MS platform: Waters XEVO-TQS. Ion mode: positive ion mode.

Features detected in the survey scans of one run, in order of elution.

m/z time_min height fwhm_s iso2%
338.725 2.95 3.9e6 13 -
161.264 2.95 3.8e6 32 -
202.174 2.95 3.6e6 38 -
202.110 2.95 3.6e6 38 -
278.805 2.95 3.6e6 79 -
201.918 2.95 3.4e6 35 -
278.677 2.95 3.4e6 35 -
339.173 2.95 3.4e6 32 -
202.046 2.95 3.4e6 32 -
338.917 2.95 3.4e6 16 -
338.853 2.95 3.3e6 25 -
158.703 2.95 3.3e6 28 -
338.661 2.95 3.2e6 19 -
298.074 2.95 2.8e6 66 -
174.709 2.95 2.8e6 38 -
202.238 2.95 2.8e6 25 -
165.426 2.95 2.6e6 38 -
160.944 2.95 2.6e6 19 -
183.864 3.01 4.7e6 32 -
164.529 3.01 4.1e6 25 -
161.008 3.01 3.9e6 41 -
184.312 3.01 3.8e6 38 -
246.796 3.01 3.6e6 19 -
161.072 3.01 3.5e6 35 -
123.619 3.01 3.4e6 57 -
201.982 3.01 3.4e6 44 -
161.136 3.01 3.2e6 22 -
201.854 3.01 3.0e6 28 -
183.032 3.01 2.1e6 38 -
246.860 3.06 4.4e6 16 -
246.924 3.06 4.3e6 16 -
246.988 3.06 4.3e6 16 -
246.732 3.06 3.3e6 13 -
247.180 3.06 3.3e6 22 -
166.898 3.11 4.0e6 16 -
271.955 3.16 3.1e6 13 -
252.429 3.16 2.7e6 38 -
179.959 3.16 2.7e6 32 -
358.505 3.16 2.3e6 74 -
118.753 3.16 1.7e6 64 -
